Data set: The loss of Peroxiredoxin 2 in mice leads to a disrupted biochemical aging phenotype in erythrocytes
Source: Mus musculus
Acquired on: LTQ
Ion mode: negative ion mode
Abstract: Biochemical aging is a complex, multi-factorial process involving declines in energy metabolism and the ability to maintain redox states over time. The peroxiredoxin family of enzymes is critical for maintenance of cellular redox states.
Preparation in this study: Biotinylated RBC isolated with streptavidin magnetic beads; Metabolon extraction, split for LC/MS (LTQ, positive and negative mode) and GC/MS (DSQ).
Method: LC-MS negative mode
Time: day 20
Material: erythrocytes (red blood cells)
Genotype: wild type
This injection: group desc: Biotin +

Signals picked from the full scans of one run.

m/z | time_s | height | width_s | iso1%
279.2 | 304 | 2.6e4 | 2 | 20
211.2 | 304 | 1.7e4 | 2 | -
271.2 | 304 | 4.5e4 | 2 | 18
292.0 | 304 | 1.4e4 | 2 | -
339.2 | 305 | 6.4e4 | 2 | 25
266.4 | 306 | 1.4e4 | 2 | -
377.7 | 306 | 3.0e4 | 3 | 25
269.2 | 306 | 2.5e4 | 2 | -
341.2 | 307 | 4.0e4 | 2 | 22
316.3 | 307 | 1.4e4 | 2 | -
277.1 | 307 | 3.0e5 | 2 | 17
338.7 | 307 | 1.3e5 | 1 | 17
338.0 | 307 | 2.1e4 | 2 | -
149.2 | 308 | 3.5e4 | 2 | -
353.3 | 308 | 1.7e4 | 2 | 34
310.8 | 308 | 2.4e5 | 2 | 15
249.2 | 308 | 2.3e5 | 2 | 17
194.1 | 308 | 2.5e4 | 2 | 22
317.6 | 309 | 2.1e4 | 32 | -
106.0 | 309 | 1.8e4 | 3 | -
310.3 | 309 | 1.8e4 | 2 | -
742.2 | 309 | 3.1e4 | 2 | 43
362.8 | 310 | 1.4e4 | 3 | 37
317.2 | 310 | 1.7e5 | 1 | -
367.3 | 310 | 7.0e4 | 2 | 22
726.2 | 310 | 2.3e4 | 3 | 46
266.4 | 310 | 1.6e4 | 2 | -
378.6 | 310 | 1.6e4 | 2 | -
290.2 | 311 | 2.3e4 | 2 | -
402.2 | 312 | 2.5e4 | 2 | -
463.7 | 312 | 2.1e4 | 3 | -
222.3 | 312 | 1.9e4 | 3 | -
241.2 | 312 | 1.7e4 | 2 | -
222.4 | 313 | 2.8e4 | 2 | -
398.2 | 313 | 1.5e4 | 2 | -
199.2 | 313 | 3.4e5 | 1 | 14
381.3 | 313 | 2.5e5 | 3 | 24
367.3 | 313 | 2.5e4 | 2 | -
330.7 | 314 | 2.6e4 | 8 | -
235.2 | 314 | 1.6e4 | 2 | -
646.1 | 314 | 1.3e5 | 1 | 45
632.1 | 314 | 2.3e4 | 2 | 49
315.3 | 314 | 1.3e4 | 3 | -
412.3 | 315 | 4.7e4 | 2 | -
474.6 | 315 | 4.6e4 | 2 | -
269.4 | 315 | 3.5e4 | 2 | 23
488.0 | 315 | 3.4e4 | 3 | 26
454.5 | 315 | 2.6e4 | 2 | -
444.6 | 315 | 2.2e4 | 2 | -
442.7 | 315 | 2.0e4 | 3 | -
289.2 | 315 | 1.7e4 | 2 | -
456.5 | 315 | 9.8e5 | 2 | 18
412.9 | 315 | 1.7e5 | 2 | -
395.3 | 315 | 3.4e4 | 3 | 33
473.1 | 315 | 2.1e4 | 2 | -
453.3 | 315 | 2.0e4 | 2 | -
265.3 | 316 | 3.9e4 | 2 | -
418.7 | 316 | 2.7e4 | 3 | -
397.3 | 316 | 2.1e4 | 2 | -
297.3 | 316 | 6.5e4 | 5 | -
250.4 | 316 | 3.4e4 | 3 | -
358.7 | 316 | 2.6e4 | 2 | -
357.2 | 316 | 1.9e4 | 3 | -
225.2 | 317 | 4.2e4 | 2 | 21
296.3 | 317 | 2.4e4 | 2 | -
175.1 | 317 | 2.3e4 | 15 | -
339.3 | 317 | 1.6e4 | 2 | -
295.3 | 317 | 1.3e4 | 6 | -
286.1 | 317 | 2.2e4 | 2 | -
441.6 | 317 | 2.0e4 | 2 | -
163.2 | 317 | 1.6e4 | 22 | -
238.4 | 317 | 1.5e4 | 1 | -
213.2 | 317 | 3.9e7 | 2 | 12
426.9 | 317 | 3.2e6 | 1 | 25
426.2 | 317 | 5.8e5 | 2 | -
258.9 | 317 | 3.2e5 | 2 | 21
103.2 | 317 | 2.8e4 | 3 | -
439.3 | 317 | 2.7e4 | 2 | -
857.6 | 317 | 2.6e4 | 2 | -
328.2 | 317 | 2.6e4 | 2 | -
818.1 | 317 | 2.6e4 | 3 | -
449.3 | 317 | 2.2e4 | 1 | -
440.4 | 317 | 2.2e4 | 3 | -
233.0 | 317 | 2.1e4 | 2 | -
560.5 | 317 | 2.1e4 | 2 | 44
267.2 | 317 | 2.0e4 | 3 | -
883.1 | 317 | 1.9e4 | 4 | -
461.5 | 317 | 1.6e4 | 3 | -
371.1 | 317 | 1.5e4 | 5 | -
719.7 | 317 | 1.5e4 | 2 | -
443.3 | 318 | 2.5e4 | 3 | -
258.3 | 318 | 2.4e4 | 3 | -
410.4 | 318 | 2.2e4 | 4 | -
776.0 | 318 | 2.2e4 | 3 | 35
338.8 | 318 | 1.2e5 | 2 | -
277.2 | 318 | 1.1e5 | 3 | 23
399.2 | 318 | 1.9e4 | 4 | -
408.8 | 318 | 1.5e4 | 2 | -
360.4 | 318 | 1.4e4 | 3 | -
299.3 | 319 | 9.3e4 | 2 | -
359.2 | 319 | 3.2e4 | 2 | -
460.6 | 319 | 2.0e4 | 3 | -
385.2 | 319 | 1.3e5 | 2 | 25
409.4 | 319 | 6.2e4 | 2 | -
383.1 | 319 | 2.4e4 | 2 | -
504.6 | 319 | 1.5e4 | 4 | -
311.2 | 319 | 1.4e5 | 2 | 23
372.7 | 319 | 5.5e4 | 2 | 25
412.9 | 319 | 2.0e4 | 3 | -
233.2 | 319 | 1.9e4 | 2 | 26
489.2 | 319 | 1.4e4 | 2 | -
324.4 | 320 | 1.7e4 | 1 | -
239.3 | 320 | 3.0e4 | 2 | 24
423.4 | 320 | 2.1e4 | 3 | -
467.9 | 320 | 4.7e4 | 2 | 22
421.3 | 320 | 2.3e4 | 2 | -
422.4 | 320 | 2.2e4 | 2 | -
130.3 | 320 | 2.0e4 | 3 | -
848.1 | 320 | 1.5e4 | 2 | -
494.2 | 320 | 1.4e4 | 2 | -
254.4 | 321 | 2.0e7 | 2 | 14
253.5 | 321 | 6.3e6 | 2 | -
509.3 | 321 | 1.5e6 | 2 | 21
252.5 | 321 | 1.3e6 | 2 | -
508.3 | 321 | 7.9e5 | 1 | -
507.4 | 321 | 3.7e5 | 2 | -
251.5 | 321 | 2.4e5 | 2 | -
300.2 | 321 | 2.3e5 | 2 | -
506.5 | 321 | 1.3e5 | 2 | -
299.2 | 321 | 8.6e4 | 2 | -
250.6 | 321 | 8.2e4 | 2 | -
505.7 | 321 | 6.8e4 | 2 | -
106.3 | 321 | 5.7e4 | 2 | -
321.4 | 321 | 3.6e4 | 2 | -
352.1 | 321 | 3.2e4 | 2 | -
316.2 | 321 | 3.2e4 | 3 | -
314.1 | 321 | 3.1e4 | 2 | -
356.6 | 321 | 2.3e4 | 2 | -
315.2 | 321 | 2.2e4 | 2 | -
468.4 | 321 | 1.9e4 | 3 | -
249.3 | 321 | 1.6e4 | 4 | -
657.9 | 321 | 1.5e4 | 2 | -
482.1 | 321 | 1.1e5 | 2 | 48
291.2 | 321 | 9.1e4 | 2 | 28
481.1 | 321 | 5.0e4 | 1 | -
273.1 | 321 | 3.3e4 | 3 | -
298.4 | 321 | 2.1e4 | 2 | -
295.3 | 321 | 1.4e4 | 5 | -
376.4 | 321 | 1.4e4 | 2 | -
480.3 | 321 | 1.3e4 | 3 | -
227.3 | 322 | 1.7e6 | 2 | 16
454.6 | 322 | 1.7e4 | 3 | -
338.5 | 322 | 1.6e4 | 2 | -
497.4 | 322 | 1.6e4 | 2 | -
320.8 | 322 | 1.5e4 | 6 | -
248.4 | 322 | 1.7e4 | 3 | -
301.3 | 322 | 1.9e5 | 2 | 22
325.2 | 323 | 2.1e5 | 2 | 23
386.7 | 323 | 5.2e4 | 2 | 26
425.3 | 323 | 1.8e4 | 7 | -
293.3 | 323 | 5.0e4 | 2 | 21
568.2 | 323 | 2.4e4 | 2 | 44
437.4 | 323 | 1.5e4 | 3 | 43
544.2 | 324 | 6.8e4 | 2 | 29
355.0 | 324 | 1.8e4 | 11 | -
399.1 | 324 | 1.5e4 | 6 | -
420.4 | 324 | 1.3e4 | 8 | -
243.3 | 324 | 2.4e4 | 3 | -
489.3 | 324 | 2.0e4 | 2 | -
453.3 | 324 | 1.9e4 | 2 | -
269.3 | 324 | 4.8e4 | 6 | -
366.8 | 324 | 3.2e4 | 3 | -
271.4 | 324 | 2.8e4 | 3 | -
259.1 | 324 | 2.1e4 | 3 | -
429.3 | 324 | 1.6e4 | 3 | -
270.4 | 325 | 6.4e4 | 1 | -
636.4 | 325 | 1.5e4 | 2 | -
764.5 | 325 | 2.9e4 | 10 | -
241.3 | 325 | 8.3e5 | 3 | 16
481.3 | 325 | 5.1e5 | 1 | 34
327.3 | 325 | 1.3e5 | 1 | 25
343.2 | 325 | 5.5e4 | 2 | 33
599.3 | 325 | 2.7e4 | 2 | 53
601.3 | 325 | 1.9e4 | 1 | -
499.4 | 325 | 1.6e4 | 2 | -
513.3 | 325 | 1.6e4 | 2 | -
349.4 | 325 | 1.6e4 | 3 | -
602.2 | 325 | 1.4e4 | 1 | 33
303.3 | 326 | 1.8e6 | 1 | 22
348.8 | 326 | 5.7e4 | 2 | -
394.3 | 326 | 3.8e4 | 2 | -
582.9 | 326 | 2.1e4 | 2 | -
373.1 | 326 | 1.4e4 | 6 | -
791.5 | 326 | 1.3e4 | 4 | -
279.3 | 326 | 1.0e6 | 1 | 20
339.3 | 326 | 1.2e5 | 1 | 27
582.5 | 326 | 2.9e4 | 3 | -
400.9 | 326 | 2.5e4 | 3 | -
315.0 | 326 | 2.0e4 | 2 | -
396.4 | 326 | 1.6e4 | 3 | -
199.3 | 326 | 1.4e4 | 16 | -
457.4 | 327 | 1.3e4 | 1 | -
267.3 | 327 | 9.3e4 | 2 | 21
330.4 | 327 | 2.7e4 | 3 | -
834.6 | 327 | 2.1e4 | 12 | -
329.4 | 328 | 5.3e4 | 2 | -
289.0 | 328 | 4.1e4 | 1 | 15
380.6 | 328 | 2.0e4 | 2 | -
221.2 | 328 | 6.1e4 | 2 | 20
378.4 | 328 | 1.4e4 | 5 | -
286.5 | 328 | 1.3e6 | 1 | 16
489.3 | 328 | 3.2e5 | 1 | 18
285.5 | 328 | 2.8e5 | 1 | -
284.4 | 328 | 6.1e4 | 2 | -
229.2 | 328 | 3.9e4 | 2 | -
305.3 | 329 | 1.2e5 | 2 | 26
542.3 | 329 | 3.0e4 | 2 | -
404.4 | 329 | 2.7e4 | 15 | -
381.4 | 329 | 2.1e4 | 4 | -
522.2 | 329 | 1.7e4 | 2 | 54
302.1 | 329 | 2.6e4 | 2 | -
457.3 | 329 | 2.3e4 | 2 | -
402.3 | 329 | 2.0e4 | 3 | -
859.5 | 329 | 1.8e4 | 3 | 49
560.6 | 329 | 1.7e4 | 9 | -
155.2 | 329 | 1.3e4 | 2 | -
255.3 | 330 | 9.2e6 | 2 | 16
473.3 | 330 | 1.9e6 | 2 | 29
510.9 | 330 | 5.6e5 | 1 | 25
534.7 | 330 | 3.0e5 | 2 | 25
510.0 | 330 | 7.0e4 | 2 | -
316.7 | 330 | 3.1e4 | 2 | -
481.4 | 330 | 2.3e4 | 3 | -
729.5 | 330 | 1.9e4 | 3 | -
809.4 | 330 | 4.0e4 | 6 | 47
423.1 | 330 | 2.4e4 | 5 | -
858.5 | 330 | 1.8e4 | 8 | -
761.5 | 330 | 1.8e4 | 8 | -
762.6 | 330 | 1.4e4 | 4 | -
232.2 | 330 | 1.1e5 | 2 | 20
439.3 | 330 | 4.1e4 | 2 | -
422.9 | 330 | 1.5e4 | 4 | -
254.5 | 331 | 2.0e5 | 29 | -
446.4 | 331 | 5.7e4 | 15 | -
243.4 | 331 | 2.1e4 | 2 | -
281.3 | 331 | 1.6e6 | 2 | 20
808.4 | 331 | 9.0e4 | 6 | -
267.3 | 331 | 1.9e4 | 1 | -
351.3 | 332 | 2.6e5 | 3 | 27
297.3 | 332 | 4.5e4 | 4 | 31
459.4 | 332 | 1.5e4 | 7 | -
359.2 | 332 | 3.8e4 | 3 | 32
620.6 | 332 | 2.1e4 | 7 | 52
269.3 | 332 | 4.1e5 | 2 | 18
345.3 | 332 | 2.3e5 | 16 | 28
331.3 | 332 | 1.9e5 | 7 | 24
246.2 | 332 | 4.3e4 | 2 | 20
354.4 | 332 | 1.8e4 | 2 | -
790.5 | 332 | 1.5e4 | 8 | -
445.4 | 333 | 1.2e5 | 15 | -
831.5 | 333 | 6.3e4 | 11 | -
395.5 | 333 | 5.2e4 | 4 | 43
461.3 | 333 | 1.4e4 | 6 | -
302.5 | 333 | 5.3e5 | 2 | 21
301.6 | 333 | 1.6e5 | 1 | -
403.4 | 333 | 6.6e4 | 16 | -
300.6 | 333 | 2.5e4 | 2 | -
646.6 | 333 | 2.5e4 | 7 | 64
248.2 | 333 | 3.0e5 | 1 | 18
759.5 | 333 | 3.7e4 | 13 | 71
872.9 | 333 | 1.9e4 | 2 | -
372.4 | 333 | 1.4e4 | 7 | -
524.3 | 334 | 4.6e4 | 4 | 35
307.4 | 334 | 2.6e4 | 2 | 25
517.5 | 334 | 2.5e4 | 13 | 43
447.4 | 334 | 2.1e4 | 15 | -
506.5 | 334 | 1.6e4 | 7 | -
398.7 | 334 | 1.6e4 | 2 | -
662.9 | 334 | 1.5e4 | 9 | -
392.7 | 334 | 1.5e4 | 6 | -
205.2 | 335 | 6.7e5 | 2 | 15
339.4 | 335 | 4.1e4 | 2 | 31
559.5 | 335 | 2.5e4 | 7 | -
505.6 | 335 | 1.8e4 | 7 | -
500.2 | 335 | 8.9e4 | 2 | 28
295.4 | 335 | 2.0e4 | 3 | -
314.5 | 335 | 3.4e4 | 2 | -
654.4 | 335 | 1.4e4 | 2 | -
599.3 | 336 | 1.7e4 | 2 | -
476.4 | 336 | 1.7e4 | 2 | -
311.3 | 336 | 4.6e4 | 2 | -
163.2 | 337 | 2.0e4 | 62 | -
417.3 | 337 | 1.5e4 | 6 | -
883.5 | 337 | 3.8e4 | 4 | 65
838.4 | 337 | 2.4e4 | 2 | -
416.4 | 337 | 2.3e4 | 5 | -
408.3 | 337 | 2.3e4 | 2 | -
859.5 | 337 | 1.6e4 | 6 | -
150.2 | 337 | 1.5e4 | 5 | -
480.3 | 337 | 1.3e4 | 3 | -
318.6 | 337 | 2.9e7 | 2 | 20
637.4 | 337 | 7.5e6 | 2 | 28
636.4 | 337 | 3.1e6 | 2 | -
364.2 | 337 | 7.0e5 | 2 | 23
634.6 | 337 | 2.2e5 | 3 | -
172.5 | 337 | 4.7e4 | 2 | -
378.4 | 337 | 4.2e4 | 3 | -
379.3 | 337 | 4.0e4 | 2 | -
764.5 | 337 | 3.9e4 | 2 | 52
534.2 | 337 | 2.8e4 | 2 | -
573.0 | 337 | 2.4e4 | 2 | -
872.3 | 337 | 2.1e4 | 5 | -
410.3 | 337 | 2.0e4 | 2 | -
504.4 | 337 | 2.0e4 | 2 | -
431.2 | 337 | 2.0e4 | 3 | 41
418.4 | 337 | 1.7e4 | 3 | -
443.4 | 337 | 1.5e4 | 4 | -
317.8 | 338 | 8.7e6 | 2 | -
316.8 | 338 | 1.2e6 | 2 | -
363.5 | 338 | 2.7e5 | 3 | -
315.8 | 338 | 1.4e5 | 2 | -
500.3 | 338 | 6.1e4 | 1 | 51
380.0 | 338 | 5.0e4 | 2 | -
661.1 | 338 | 2.9e4 | 2 | -
820.1 | 338 | 2.5e4 | 2 | -
573.7 | 338 | 1.6e4 | 2 | -
338.2 | 338 | 1.5e4 | 4 | -
117.2 | 338 | 1.5e4 | 4 | -
167.0 | 338 | 1.5e4 | 1 | -
829.8 | 338 | 1.4e4 | 3 | -
750.5 | 338 | 1.4e4 | 7 | -
774.4 | 338 | 1.4e4 | 2 | -
652.6 | 338 | 1.3e4 | 3 | -
402.2 | 338 | 3.4e4 | 4 | -
663.2 | 338 | 1.6e4 | 3 | -
574.3 | 338 | 1.6e4 | 2 | -
106.3 | 339 | 7.5e4 | 11 | -
663.8 | 339 | 3.3e4 | 3 | 44
113.1 | 339 | 2.5e4 | 75 | -
377.3 | 339 | 1.7e4 | 4 | -
533.1 | 339 | 1.4e4 | 2 | -
837.3 | 339 | 1.3e4 | 4 | -
600.1 | 339 | 1.8e4 | 2 | -
861.3 | 339 | 1.5e4 | 5 | -
328.5 | 339 | 1.3e4 | 3 | -
602.2 | 339 | 1.7e5 | 2 | 43
601.4 | 339 | 8.3e4 | 2 | -
785.5 | 339 | 3.5e4 | 3 | -
343.3 | 339 | 1.9e4 | 3 | -
476.3 | 339 | 1.5e4 | 3 | -
283.3 | 340 | 5.6e6 | 2 | 18
329.0 | 340 | 6.4e4 | 2 | -
784.4 | 340 | 3.3e4 | 5 | -
843.2 | 340 | 1.8e4 | 12 | -
568.9 | 340 | 1.7e4 | 2 | -
288.3 | 340 | 1.4e4 | 2 | -
325.4 | 340 | 1.6e4 | 4 | -
862.0 | 340 | 1.4e4 | 3 | -
856.0 | 341 | 6.0e4 | 8 | 66
349.4 | 341 | 1.8e4 | 2 | -
842.1 | 341 | 4.1e4 | 8 | -
469.2 | 341 | 1.6e4 | 3 | -
441.5 | 341 | 1.3e4 | 2 | -
496.7 | 342 | 6.4e4 | 2 | 26
453.3 | 342 | 4.0e4 | 2 | 42
514.2 | 342 | 2.5e4 | 2 | -
513.2 | 342 | 1.5e4 | 2 | -
256.4 | 342 | 2.3e4 | 39 | -
514.9 | 342 | 1.5e4 | 2 | -
417.4 | 342 | 1.5e4 | 12 | -
835.5 | 343 | 2.9e4 | 8 | -
423.4 | 343 | 1.9e4 | 12 | -
282.4 | 343 | 1.5e4 | 2 | -
219.2 | 344 | 1.8e5 | 3 | 17
355.2 | 344 | 3.0e4 | 2 | -
834.5 | 344 | 4.8e4 | 7 | -
405.5 | 344 | 2.2e4 | 14 | -
399.0 | 344 | 1.3e4 | 3 | -
478.3 | 345 | 3.3e4 | 2 | 35
334.6 | 345 | 3.2e4 | 2 | 25
333.4 | 345 | 2.2e4 | 20 | -
792.5 | 345 | 2.2e4 | 6 | -
241.3 | 345 | 1.5e4 | 17 | -
339.4 | 345 | 1.7e4 | 5 | -
497.8 | 345 | 1.4e4 | 2 | 26
528.3 | 345 | 2.1e4 | 2 | -
293.3 | 345 | 2.0e4 | 3 | 31
740.5 | 345 | 2.0e4 | 10 | 47
135.1 | 345 | 2.0e4 | 51 | -
627.3 | 345 | 1.4e4 | 6 | -
594.0 | 346 | 1.8e4 | 3 | -
579.8 | 346 | 1.6e4 | 3 | -
855.4 | 346 | 1.4e4 | 5 | -
245.2 | 346 | 4.5e4 | 2 | 21
662.7 | 346 | 1.9e4 | 33 | -
452.4 | 346 | 1.4e4 | 3 | -
297.4 | 347 | 2.6e4 | 3 | -
536.5 | 347 | 2.1e4 | 10 | -
392.6 | 347 | 1.8e4 | 12 | -
559.5 | 347 | 2.8e4 | 37 | -
